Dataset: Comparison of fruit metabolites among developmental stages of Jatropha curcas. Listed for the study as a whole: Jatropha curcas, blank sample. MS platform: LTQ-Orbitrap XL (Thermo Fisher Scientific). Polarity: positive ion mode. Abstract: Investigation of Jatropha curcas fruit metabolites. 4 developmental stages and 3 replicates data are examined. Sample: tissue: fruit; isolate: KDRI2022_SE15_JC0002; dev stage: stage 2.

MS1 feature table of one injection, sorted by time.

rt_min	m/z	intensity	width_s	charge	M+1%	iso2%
50.94	102.091	3.8e5	21	-	-	-
50.97	319.284	8.0e4	14	1	18	-
50.97	336.311	7.1e4	14	-	-	-
50.97	726.479	6.9e4	14	1	36	-
51.05	235.176	7.2e4	7	-	-	-
51.17	338.332	6.8e4	34	-	-	-
51.19	235.175	7.6e4	32	-	-	-
51.25	693.379	1.1e5	12	1	50	-
51.28	338.350	6.3e4	38	-	-	-
51.31	675.676	7.6e4	31	1	51	-
51.36	310.311	3.3e5	41	1	21	-
51.36	102.091	3.1e5	14	-	-	-
51.45	650.627	7.7e4	50	1	53	-
51.48	338.352	6.6e4	39	1	23	-
51.56	102.091	3.3e5	12	-	-	-
51.59	344.316	9.6e4	15	1	17	-
51.70	235.174	7.5e4	9	-	-	-
51.79	170.097	1.1e5	491	-	-	-
51.82	235.175	8.4e4	36	-	-	-
51.91	280.264	9.4e4	12	1	18	-
51.91	1287.172	7.9e4	273	-	-	-
51.94	284.295	4.9e5	36	1	21	2
51.94	102.091	2.9e5	167	-	-	-
51.94	337.237	1.3e5	21	1	23	-
52.36	171.149	1.6e5	576	-	-	-
52.36	235.175	7.6e4	51	-	-	-
52.48	1286.169	7.9e4	266	-	-	-
52.54	607.291	2.8e5	22	1	37	-
52.57	607.255	3.0e5	15	1	37	7
52.69	235.175	1.2e5	55	-	-	-
52.79	699.596	3.5e5	214	1	41	8
52.79	650.627	7.0e4	13	1	35	-
52.82	378.042	6.8e4	92	-	-	-
52.82	569.420	6.6e4	17	1	37	-
52.85	363.290	1.1e5	13	1	27	-
52.88	336.326	1.1e5	30	1	27	-
52.94	439.306	1.0e5	13	1	28	-
52.97	235.175	9.1e4	45	-	-	-
53.38	382.029	1.2e5	582	-	-	-
53.38	236.178	8.3e4	326	-	-	-
53.41	104.107	7.5e4	17	-	-	-
53.48	235.174	8.4e4	17	-	-	-
53.48	602.442	8.0e4	11	1	43	-
53.48	585.415	7.5e4	13	1	40	7
53.83	235.185	1.1e5	123	-	-	-
53.83	235.175	9.5e4	34	-	-	-
54.43	235.175	1.0e5	30	-	-	-
54.85	235.175	1.1e5	39	-	-	-
54.88	309.997	1.8e5	523	-	-	-
55.09	365.269	3.4e5	14	1	20	2
55.23	235.175	9.0e4	30	-	-	-
55.26	378.042	6.2e4	119	-	-	-
55.37	237.187	1.1e5	776	-	-	-
55.67	381.035	2.0e5	493	-	-	-
55.70	235.186	1.1e5	60	-	-	-
55.70	235.175	1.0e5	49	-	-	-
55.97	102.091	2.0e5	116	-	-	-
56.09	663.454	1.4e5	45	1	42	-
56.19	282.279	5.7e5	20	1	21	2
56.22	256.264	3.8e5	26	1	20	-
56.40	308.000	1.9e5	516	-	-	-
56.40	102.128	1.6e5	113	-	-	-
56.43	235.185	1.2e5	86	1	15	-
56.43	235.175	8.9e4	27	-	-	-
56.58	593.276	2.4e5	18	1	38	6
56.67	102.091	1.8e5	16	-	-	-
56.73	235.175	1.1e5	16	-	-	-
56.82	102.091	2.0e5	9	-	-	-
56.88	146.980	4.2e5	6	-	-	-
